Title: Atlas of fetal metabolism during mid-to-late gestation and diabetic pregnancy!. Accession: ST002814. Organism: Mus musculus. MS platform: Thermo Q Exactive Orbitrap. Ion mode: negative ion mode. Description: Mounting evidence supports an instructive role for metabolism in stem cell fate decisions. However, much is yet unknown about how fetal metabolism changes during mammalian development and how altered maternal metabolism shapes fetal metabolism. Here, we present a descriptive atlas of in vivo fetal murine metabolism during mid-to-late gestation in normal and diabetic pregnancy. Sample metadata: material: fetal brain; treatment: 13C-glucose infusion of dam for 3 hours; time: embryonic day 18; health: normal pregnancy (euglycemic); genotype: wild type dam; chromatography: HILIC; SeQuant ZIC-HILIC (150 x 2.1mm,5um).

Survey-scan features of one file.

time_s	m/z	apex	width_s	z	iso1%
1204	352.8379	1.1e4	38	-	-
1204	187.9321	1.0e4	39	-	-
1204	442.8260	9.3e3	73	-	-
1204	246.9019	8.8e3	31	-	-
1207	244.9038	1.1e5	46	-	-
1207	238.8871	4.9e4	42	-	-
1207	262.9014	4.3e4	38	-	-
1207	288.8930	2.5e4	169	-	-
1207	370.8493	2.3e4	39	-	-
1207	327.9823	1.8e4	46	-	-
1207	196.9299	1.7e4	28	-	-
1207	330.8572	1.6e4	52	-	-
1207	292.8729	1.5e4	31	-	-
1207	306.0008	1.4e4	32	-	-
1207	264.8995	1.3e4	24	-	-
1207	416.8382	1.2e4	45	-	-
1207	310.8828	1.1e4	90	-	-
1207	171.1199	9.9e3	298	-	-
1207	358.8438	9.2e3	39	-	-
1207	316.8772	9.0e3	32	-	-
1207	361.1476	8.9e3	70	-	-
1207	349.9901	8.9e3	24	-	-
1207	371.9720	8.7e3	17	-	-
1211	310.8751	4.7e4	63	-	-
1211	184.9885	1.9e4	49	-	-
1211	304.8581	1.5e4	35	-	-
1211	240.8877	1.3e4	32	-	-
1211	322.8686	1.2e4	38	-	-
1211	393.9536	1.1e4	49	-	-
1211	169.1211	8.7e3	52	-	-
1214	350.8674	2.0e4	45	-	-
1214	392.8305	1.4e4	73	-	-
1214	280.8803	1.0e4	21	-	-
1217	103.9969	1.1e4	207	-	-
1225	316.8901	1.5e4	176	-	-
1232	140.9760	8.7e4	192	-	-
1232	123.9444	2.8e4	18	-	-
1232	143.9135	2.0e4	24	-	-
1235	266.9272	2.9e4	155	-	-
1235	182.9418	2.1e4	45	-	-
1235	138.9807	1.5e4	240	-	-
1239	171.9580	1.4e4	199	-	-
1239	318.8552	1.0e4	66	-	-
1239	99.0066	8.8e3	59	-	-
1242	166.9552	6.3e4	189	-	-
1242	276.8993	2.1e4	158	-	-
1242	300.9143	1.6e4	155	-	-
1242	206.9353	1.3e4	165	-	-
1245	184.9656	1.1e5	221	-	-
1245	294.9092	4.4e4	162	-	-
1245	178.9734	2.6e4	166	-	-
1245	158.9418	2.3e4	175	-	-
1245	184.9508	2.0e4	66	-	-
1245	165.9412	1.1e4	151	-	-
1245	342.8699	1.1e4	162	-	-
1245	306.0742	9.5e3	152	-	-
1249	198.9474	1.7e4	165	-	-
1249	255.9166	1.6e4	175	-	-
1249	224.9457	1.2e4	155	-	-
1249	94.9818	1.0e4	42	-	-
1249	247.9287	8.9e3	155	-	-
1252	200.9552	6.4e4	162	-	-
1252	118.0070	1.3e4	268	-	-
1252	352.8916	1.2e4	159	-	-
1252	272.9276	9.9e3	138	-	-
1256	234.9306	1.9e4	168	-	-
1256	118.9495	1.8e4	165	-	-
1256	260.9217	1.2e4	152	-	-
1259	182.9548	7.6e4	131	-	-
1259	224.9135	1.7e4	152	-	-
1259	290.9254	1.1e4	138	-	-
1259	212.9607	9.2e3	138	-	-
1266	194.9623	2.1e4	152	-	-
1266	258.9459	1.6e4	155	-	-
1270	296.8801	1.8e4	186	-	-
1270	256.9139	1.2e4	155	-	-
1273	254.9171	1.5e5	175	-	-
1273	182.9333	7.1e4	48	-	-
1273	184.9507	2.0e4	93	-	-
1273	292.9141	1.8e4	162	-	-
1273	300.9023	1.4e4	151	-	-
1273	366.0444	1.2e4	134	-	-
1277	194.9502	1.2e5	162	-	-
1277	234.9428	4.0e4	162	-	-
1277	394.8559	1.2e4	141	-	-
1277	234.9551	1.1e4	138	-	-
1280	182.9543	6.7e4	72	-	-
1280	182.9866	6.6e4	28	-	-
1280	160.9627	2.2e4	166	-	-
1280	315.8827	1.3e4	196	-	-
1280	75.9928	1.3e4	169	-	-
1284	376.8575	2.7e4	179	-	-
1284	182.9949	2.1e4	79	-	-
1284	232.9350	1.2e4	178	-	-
1284	136.9600	1.0e4	169	-	-
1287	176.9399	2.7e4	159	-	-
1287	254.9290	2.1e4	155	-	-
1290	243.9785	3.4e4	333	-	-
1290	192.9737	2.2e4	162	-	-
1290	182.9424	9.6e3	24	-	-
